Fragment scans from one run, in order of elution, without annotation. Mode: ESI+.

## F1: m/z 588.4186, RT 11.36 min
571.3911 1000
570.4730 914
553.2762 587
503.2610 506
530.2335 473
501.4709 448
569.3458 370
529.2717 320
527.6370 240
528.4032 236

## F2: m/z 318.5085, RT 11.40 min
300.2481 1000
301.1548 836
182.1384 499
97.0925 383
273.2021 270
278.1576 245
99.1160 240
237.1773 205
272.2505 185
141.0877 183

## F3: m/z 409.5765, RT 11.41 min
109.1236 1000
391.3968 131
108.1085 67
138.1447 46
110.1305 20
351.0678 12
153.0980 12
347.7160 11

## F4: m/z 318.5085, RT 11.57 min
301.1019 1000
300.1075 609
157.0765 405
283.3427 325
191.1947 279
99.0757 272
97.1335 217
246.1117 191
124.1130 156
106.1440 154

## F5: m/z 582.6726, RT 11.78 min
524.5201 1000
565.5129 974
564.4447 918
523.2899 582
522.3485 426
526.2651 319
497.1089 317
525.3771 309
546.7769 300
519.1578 271

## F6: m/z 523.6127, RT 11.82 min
206.1117 1000
205.1056 784
164.1234 604
224.1448 523
163.1172 458
223.1386 235
207.1179 193
204.0994 100
505.6047 67
191.1122 56

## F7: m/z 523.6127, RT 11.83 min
224.1516 1000
490.6893 703
505.6570 558
223.1539 487
504.6766 430
206.1095 429
205.1395 357
207.0871 96
164.1574 80
163.1651 76

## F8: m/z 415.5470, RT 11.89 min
115.0844 1000
116.0388 17
397.3653 10

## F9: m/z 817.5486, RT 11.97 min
632.3391 1000
576.2455 739
688.3037 271
631.6683 147
219.1460 78
800.7004 16
574.9823 15
799.6138 13
688.9633 12

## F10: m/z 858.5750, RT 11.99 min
781.6844 1000
773.1017 804
802.5387 717
798.2877 592
721.5529 589
800.3251 426
840.4326 408
661.6415 341
523.2672 305
798.9269 304

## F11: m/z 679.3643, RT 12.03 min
662.5131 1000
661.3589 379
621.0939 316
617.2449 225
637.3412 196
377.1249 144
469.2393 133
671.0551 128
529.3382 114
191.1036 106

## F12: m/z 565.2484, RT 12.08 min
509.2216 1000
335.1887 180
271.1744 114
453.1293 66
279.0949 54
215.1448 51
241.2007 47
547.3990 18
223.0012 13
243.1904 11

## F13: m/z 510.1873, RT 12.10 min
237.0798 1000
239.0762 741
238.0802 317
223.0522 253
510.1889 249
454.1272 228
224.0556 182
280.1184 68
398.0658 42
453.1198 40

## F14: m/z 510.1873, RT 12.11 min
461.1036 1000
454.1206 151
237.0692 136
239.0343 134
460.2621 55
238.0573 52
453.3511 41
313.0524 17
459.2096 14
224.0955 13

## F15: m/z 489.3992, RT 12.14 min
205.1055 1000
206.1117 920
163.1171 600
223.1385 554
162.1109 203
429.3784 167
204.0995 77
191.1122 70
428.3723 54
164.1012 51

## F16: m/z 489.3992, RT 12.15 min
223.1394 1000
457.3901 771
456.4087 278
205.1255 258
429.3947 216
471.4331 208
206.1040 199
470.4300 133
428.4562 75
222.1638 63

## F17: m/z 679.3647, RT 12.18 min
661.4589 1000
662.5579 897
619.4183 294
594.2792 190
621.3859 165
640.9919 124
549.4505 119
436.9099 109
579.4213 99
620.4064 98

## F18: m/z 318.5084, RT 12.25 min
301.1880 1000
157.0004 473
300.2004 349
127.1695 288
283.0187 195
99.0556 168
101.0875 161
97.0523 156
215.2297 147
109.1283 135

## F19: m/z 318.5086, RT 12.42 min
301.1381 1000
95.0202 298
157.0602 287
300.2321 281
115.1344 167
99.0532 147
159.1752 117
169.1178 93
283.2476 87
101.1058 87

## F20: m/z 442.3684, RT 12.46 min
424.3518 1000
425.2768 794
382.3098 473
357.1657 468
383.2431 283
369.3013 261
313.1831 155
384.2183 139
406.3024 118
397.4904 114

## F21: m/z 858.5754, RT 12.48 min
840.5505 1000
773.2529 960
721.7646 773
841.4507 698
781.8046 690
819.5818 544
798.4918 533
800.6038 443
774.0557 332
822.1413 313

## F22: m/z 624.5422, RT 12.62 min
467.3211 1000
327.2112 533
607.5110 199
273.1969 100
177.1116 67
221.1162 56
133.0786 55
606.4103 43
467.9737 32
615.8149 31

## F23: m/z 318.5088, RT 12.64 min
301.1645 1000
157.0654 550
300.3080 389
99.0567 384
169.0182 254
111.1473 223
97.0908 218
283.2312 166
101.1411 138
127.1654 128

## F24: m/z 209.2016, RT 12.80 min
191.0845 1000
167.0495 380
149.0151 369
182.1964 334
151.1545 150
153.1968 90
163.1124 82
124.0968 65
135.1572 62
181.1055 51

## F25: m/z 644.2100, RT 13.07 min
595.0749 1000
373.0159 345
627.4226 277
371.0721 170
609.1774 145
447.1679 124
357.0532 116
355.0872 99
626.6098 93
593.6673 83

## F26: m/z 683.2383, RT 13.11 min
665.4129 1000
627.4093 985
674.2620 963
625.3744 667
623.3009 617
595.2994 477
553.0623 399
598.0769 386
639.1331 359
647.4947 341

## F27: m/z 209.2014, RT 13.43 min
191.1701 1000
209.2018 614
149.0728 518
167.0799 417
182.2363 350
152.1751 208
151.1473 161
192.2199 132
163.1590 71
124.1528 58

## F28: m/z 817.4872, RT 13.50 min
282.9779 1000
535.5060 295
557.5038 293
575.5128 54
265.0092 23
799.7247 21
547.2307 20
609.3470 12
558.1071 11
203.0584 11

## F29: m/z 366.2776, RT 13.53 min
121.0172 1000
211.1719 269
229.2240 145
348.2046 114
89.0002 43
349.2732 27
306.1232 21
330.2719 16
109.1218 14
111.1405 13

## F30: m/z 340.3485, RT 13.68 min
322.3588 1000
304.3123 550
323.3362 361
340.3506 280
305.3174 185
321.6846 67
255.3228 47
241.2774 46
269.2753 40
213.2579 35

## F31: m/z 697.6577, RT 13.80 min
528.3823 1000
529.1124 221
360.2614 211
527.3041 211
638.4787 151
637.3347 137
567.3169 101
679.3508 90
680.4028 86
509.3539 64

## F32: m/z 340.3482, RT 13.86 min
323.3434 1000
305.3262 475
322.3260 194
304.3263 83
303.3372 40
270.3132 33
269.3157 27
256.2823 25
284.2829 25
228.2764 24

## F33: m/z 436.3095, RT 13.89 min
376.2893 1000
436.3108 842
394.2997 197
98.9753 39

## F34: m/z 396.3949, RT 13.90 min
129.0548 1000
298.2534 857
186.0230 782
200.0378 511
172.0067 447
160.0071 421
256.1010 382
298.1477 306
242.0841 273
228.0676 271

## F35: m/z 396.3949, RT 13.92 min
378.2077 1000
379.3069 864
298.2426 822
337.2236 426
339.1989 337
338.3382 291
360.3536 272
295.1512 252
209.0742 201
311.1614 184

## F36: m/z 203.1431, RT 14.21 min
143.1084 1000
175.2228 552
161.1281 440
185.2342 350
145.1000 182
188.2358 142
123.0397 137
119.1350 123
135.1353 109
187.1909 104

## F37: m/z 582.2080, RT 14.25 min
533.1741 1000
237.0950 350
532.5233 101
371.0909 75
311.0807 46
385.0865 13

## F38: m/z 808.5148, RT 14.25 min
808.5159 1000
370.1747 163
371.1779 155
589.3455 118
590.3483 89
152.0071 85
372.1803 50
219.1749 49
241.1569 46
588.3429 36

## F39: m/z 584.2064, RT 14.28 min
535.1750 1000
237.0937 178
239.0859 108
534.3645 95
238.0802 61
373.0910 43
371.1147 19
313.1915 19
533.1658 13
372.1185 12

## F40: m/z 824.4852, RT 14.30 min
606.4343 1000
605.3767 542
764.9353 461
568.3189 226
806.5145 221
748.9534 193
738.7590 163
768.6158 160
792.7814 136
771.0043 133

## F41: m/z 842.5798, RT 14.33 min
757.2703 1000
806.3626 918
533.5067 824
670.8524 809
561.2377 731
598.2492 620
413.3388 571
624.1691 493
671.6976 177

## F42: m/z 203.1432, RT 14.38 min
143.1780 1000
185.2371 399
175.1688 272
133.0837 128
145.1594 122
188.0057 104
186.9272 51
162.0938 41
157.1221 27
117.0945 25

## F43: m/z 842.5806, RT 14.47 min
757.0461 1000
824.5443 905
718.9483 711
479.3596 615
798.4969 522
758.0847 521
508.2091 473
825.4822 441
725.7187 424
654.3192 397

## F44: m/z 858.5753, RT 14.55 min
773.3580 1000
840.4119 805
781.6990 625
708.3313 531
798.3441 513
841.4246 482
800.0887 474
823.6938 416
802.5551 405
822.6566 395

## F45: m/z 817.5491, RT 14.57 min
219.1172 1000
744.2969 822
688.2196 298
800.6898 220
632.2181 105
799.8484 96
759.1360 57
757.3954 55
575.7504 47
732.1741 46

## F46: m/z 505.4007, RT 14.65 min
496.8204 1000
487.2693 683
488.3163 565
497.4572 403
445.1080 300
407.3580 249
447.1565 173
417.2693 152
461.1338 117
385.2973 110

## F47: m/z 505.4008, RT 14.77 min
497.0051 1000
487.2788 609
488.3448 458
445.2775 241
447.2210 220
421.0478 205
469.3929 125
419.9951 112
459.4254 100
443.3906 97

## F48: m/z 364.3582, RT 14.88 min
347.3068 1000
346.2409 246
329.2529 211
277.2163 109
305.0471 78
123.1246 58
170.2203 57
254.2538 56
307.0939 56
268.2439 55

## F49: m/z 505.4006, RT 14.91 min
497.1092 1000
487.3073 402
445.4701 243
488.3211 212
420.3184 145
421.1214 105
373.0789 98
447.3038 89
499.3688 85
405.3582 78

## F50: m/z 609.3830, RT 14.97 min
363.1726 1000
135.0811 220
307.1101 215
419.2367 181
317.7788 72
149.8941 68
315.9138 66
359.8033 65
350.1249 54

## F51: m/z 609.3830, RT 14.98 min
591.3593 1000
475.2717 926
419.3376 736
551.5137 528
549.2658 455
592.3723 433
553.4153 349
535.4080 243
479.1956 186
363.2577 183

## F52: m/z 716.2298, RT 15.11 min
355.0708 1000
237.0800 480
341.0190 378
429.0899 308
359.0291 235
281.0519 199
285.0108 167
299.0622 131
223.0643 120
371.1025 111

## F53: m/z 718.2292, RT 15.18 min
669.1884 1000
683.1982 564
431.0580 339
447.1158 270
429.1190 199
668.5328 190
430.1193 160
700.6091 160
653.2421 155
445.1134 130

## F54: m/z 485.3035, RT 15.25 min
181.0839 1000
164.9216 751
353.1947 708
123.0419 651
256.2635 599
325.1633 564
425.1799 477
253.1440 359
183.0631 356
133.0849 350

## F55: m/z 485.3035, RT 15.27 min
467.3757 1000
425.1982 955
468.4071 389
427.2316 317
353.1187 300
359.1353 289
411.2552 252
476.8061 235
397.2346 233
355.2037 206

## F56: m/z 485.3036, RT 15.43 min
467.2577 1000
425.2880 650
353.2244 422
427.2667 383
476.1587 318
466.3999 303
468.3300 274
426.2564 211
397.2118 209
424.5023 209

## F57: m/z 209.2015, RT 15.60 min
191.0614 1000
182.1645 461
166.9607 408
149.0586 402
139.0714 193
124.1233 97
192.2387 88
163.1250 61
113.0789 59
153.1671 52

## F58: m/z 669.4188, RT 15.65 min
611.3579 1000
651.1397 407
609.2980 270
539.3647 182
652.3013 116
555.2872 114
661.0640 107
549.1514 100
323.1708 91
553.3575 76

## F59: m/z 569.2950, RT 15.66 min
457.1705 1000
401.1076 236
513.2332 112
345.0445 18

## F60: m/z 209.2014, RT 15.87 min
191.0952 1000
149.1474 401
182.2309 389
167.1424 310
139.1248 270
192.2186 119
153.1980 99
124.1337 76
181.2078 65
151.1550 64

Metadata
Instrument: LTQ Velos ETD
Run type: pooled QC
Method: lipidomics LC-MS/MS positive mode
Dataset: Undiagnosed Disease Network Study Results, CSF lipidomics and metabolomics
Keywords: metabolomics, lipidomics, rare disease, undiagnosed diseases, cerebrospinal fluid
